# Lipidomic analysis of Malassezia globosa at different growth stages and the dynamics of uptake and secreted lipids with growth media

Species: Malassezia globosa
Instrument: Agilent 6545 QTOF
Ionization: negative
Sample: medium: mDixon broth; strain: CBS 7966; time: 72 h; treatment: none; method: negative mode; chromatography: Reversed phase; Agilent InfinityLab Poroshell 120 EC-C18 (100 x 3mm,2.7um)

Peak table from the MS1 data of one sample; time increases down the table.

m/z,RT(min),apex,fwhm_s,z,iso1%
146.908,27.96,9.2e2,12,-,-
104.001,27.98,1.1e3,2,-,-
157.015,28.03,1.1e3,11,-,-
148.008,28.03,1.1e3,2,-,-
223.028,28.03,1.0e3,3,-,-
119.025,28.06,1.3e3,4,-,-
182.921,28.06,9.8e2,2,-,-
182.989,28.08,1.3e3,11,-,-
180.923,28.08,1.2e3,2,-,-
134.877,28.08,1.0e3,10,-,-
224.020,28.12,9.3e2,7,-,-
132.879,28.19,9.8e2,14,-,-
107.025,28.20,1.7e3,4,-,-
152.019,28.22,1.6e3,2,-,-
223.021,28.22,1.5e3,15,-,-
127.897,28.23,1.3e3,2,-,-
223.027,28.25,9.8e2,2,-,-
104.001,28.26,1.1e3,4,-,-
222.023,28.27,2.1e3,2,-,-
151.021,28.28,9.6e2,9,-,-
116.026,28.30,1.4e3,4,-,-
106.041,28.30,1.1e3,2,-,-
104.001,28.36,9.6e2,5,-,-
174.828,28.38,1.4e3,13,-,-
206.013,28.46,9.2e2,4,-,-
221.800,28.46,1.5e3,9,-,-
223.023,28.48,1.3e3,4,-,-
225.796,28.49,1.1e3,5,-,-
132.879,28.49,1.0e3,15,-,-
168.836,28.52,2.1e3,7,-,-
163.908,28.52,1.0e3,2,-,-
182.988,28.53,2.0e3,12,-,-
232.764,28.57,1.1e3,2,-,-
155.874,28.57,1.6e3,4,-,-
161.004,28.58,1.7e3,4,-,-
223.020,28.59,1.3e3,5,-,-
127.897,28.59,1.1e3,3,-,-
180.013,28.59,9.5e2,4,-,-
114.936,28.59,1.2e3,3,-,-
148.008,28.61,9.2e2,8,-,-
165.905,28.63,9.8e2,5,-,-
107.013,28.65,9.1e2,7,-,-
219.030,28.66,1.0e3,12,-,-
134.877,28.66,1.0e3,8,-,-
165.041,28.66,9.9e2,5,-,-
146.908,28.68,9.3e2,3,-,-
180.012,28.69,9.2e2,2,-,-
181.009,28.71,1.3e3,3,-,-
224.019,28.71,1.1e3,4,-,-
223.022,28.72,1.2e3,8,-,-
805.984,28.72,1.0e3,3,-,-
155.011,28.73,1.8e3,5,-,-
199.017,28.74,1.1e3,3,-,-
149.004,28.75,1.0e3,1,-,-
220.028,28.76,1.7e3,1,-,-
111.004,28.77,1.4e3,2,-,-
221.024,28.78,1.6e3,3,-,-
157.871,28.78,1.3e3,2,-,-
180.923,28.78,1.1e3,6,-,-
148.008,28.79,9.4e2,5,-,-
163.908,28.84,9.1e2,4,-,-
153.015,28.84,2.2e3,7,-,-
104.997,28.84,1.7e3,4,-,-
176.020,28.85,1.5e3,3,-,-
152.019,28.86,1.8e3,13,-,-
154.015,28.86,1.5e3,15,-,-
198.021,28.87,9.1e2,7,-,-
180.013,28.89,1.0e3,4,-,-
132.879,28.89,1.0e3,19,-,-
138.860,28.90,1.3e3,2,-,-
104.001,28.90,1.0e3,5,-,-
160.008,28.93,1.5e3,9,-,-
239.060,28.95,9.5e2,5,-,-
173.829,28.95,9.1e2,5,-,-
109.009,28.95,1.5e3,6,-,-
111.004,28.97,1.2e3,4,-,-
207.010,28.97,1.2e3,3,-,-
109.041,28.97,1.5e3,4,-,-
221.026,28.99,1.6e3,4,-,-
157.014,29.02,9.6e2,3,-,-
114.936,29.02,9.4e2,3,-,-
108.012,29.02,9.3e2,12,-,-
148.008,29.03,1.1e3,2,-,-
107.013,29.04,9.5e2,5,-,-
151.021,29.10,9.6e2,12,-,-
204.016,29.17,1.3e3,5,-,-
146.962,29.17,1.3e3,10,-,-
107.025,29.18,1.8e3,2,-,-
155.874,29.20,1.3e3,9,-,-
174.956,29.21,1.4e3,8,-,-
111.005,29.21,1.2e3,2,-,-
223.021,29.24,1.4e3,14,-,-
119.026,29.25,1.3e3,3,-,-
116.025,29.27,1.4e3,2,-,-
151.021,29.36,9.8e2,2,-,-
255.233,29.37,9.3e2,9,-,-
134.036,29.37,9.3e2,4,-,-
134.877,29.37,9.7e2,5,-,-
174.828,29.39,1.1e3,11,-,-
154.015,29.40,1.3e3,2,-,-
161.004,29.42,1.6e3,13,-,-
107.013,29.48,1.1e3,3,-,-
146.962,29.51,1.2e3,10,-,-
157.016,29.56,1.0e3,4,-,-
116.025,29.58,1.6e3,2,-,-
109.041,29.59,1.7e3,5,-,-
161.004,29.60,1.6e3,4,-,-
104.997,29.61,1.4e3,7,-,-
221.025,29.62,1.6e3,4,-,-
157.871,29.64,1.3e3,3,-,-
180.014,29.65,9.9e2,2,-,-
107.025,29.65,1.5e3,10,-,-
160.008,29.66,1.3e3,6,-,-
109.008,29.66,1.1e3,2,-,-
106.041,29.68,1.4e3,3,-,-
107.013,29.70,1.1e3,2,-,-
805.985,29.74,1.0e3,4,-,-
255.234,29.75,9.6e2,2,-,-
161.004,29.81,1.3e3,6,-,-
132.880,29.82,9.5e2,26,-,-
114.936,29.83,1.0e3,4,-,-
104.997,29.90,1.2e3,9,-,-
134.877,29.95,9.5e2,11,-,-
175.022,29.96,1.1e3,7,-,-
206.013,29.98,9.4e2,5,-,-
163.908,30.00,1.1e3,5,-,-
155.011,30.00,1.1e3,7,-,-
203.017,30.02,9.9e2,15,-,-
119.025,30.05,1.1e3,10,-,-
154.015,30.07,1.3e3,2,-,-
205.013,30.08,1.5e3,9,-,-
146.963,30.09,1.1e3,12,-,-
134.876,30.11,1.1e3,3,-,-
203.019,30.12,1.4e3,1,-,-
182.989,30.14,1.4e3,7,-,-
109.041,30.15,1.3e3,6,-,-
219.029,30.17,1.0e3,2,-,-
187.004,30.19,1.0e3,2,-,-
132.880,30.19,9.4e2,29,-,-
152.019,30.19,1.2e3,4,-,-
134.877,30.20,9.5e2,5,-,-
220.028,30.21,1.8e3,2,-,-
153.016,30.22,2.1e3,4,-,-
179.013,30.22,1.7e3,8,-,-
104.997,30.22,1.0e3,14,-,-
157.016,30.22,9.7e2,5,-,-
221.025,30.30,1.2e3,7,-,-
284.269,30.31,1.0e3,6,-,-
134.877,30.39,9.9e2,12,-,-
223.020,30.40,1.1e3,7,-,-
109.041,30.41,1.9e3,2,-,-
223.027,30.41,9.3e2,4,-,-
127.897,30.42,9.8e2,2,-,-
107.025,30.45,1.4e3,4,-,-
165.906,30.46,9.5e2,2,-,-
221.024,30.47,1.4e3,13,-,-
119.025,30.51,1.0e3,6,-,-
222.023,30.52,1.3e3,3,-,-
116.025,30.55,1.2e3,4,-,-
207.010,30.55,9.7e2,11,-,-
175.022,30.56,1.3e3,2,-,-
138.860,30.56,1.2e3,2,-,-
146.962,30.57,1.3e3,2,-,-
152.019,30.60,1.2e3,3,-,-
109.009,30.61,1.1e3,4,-,-
157.872,30.62,1.1e3,3,-,-
163.908,30.69,1.0e3,7,-,-
132.020,30.69,1.0e3,3,-,-
130.017,30.73,1.6e3,7,-,-
173.828,30.75,9.8e2,2,-,-
161.004,30.75,1.4e3,6,-,-
182.989,30.75,1.2e3,2,-,-
160.008,30.76,1.1e3,5,-,-
219.031,30.81,1.1e3,6,-,-
146.965,30.82,9.8e2,1,-,-
204.017,30.84,1.5e3,3,-,-
151.021,30.85,9.2e2,3,-,-
203.017,30.86,1.3e3,1,-,-
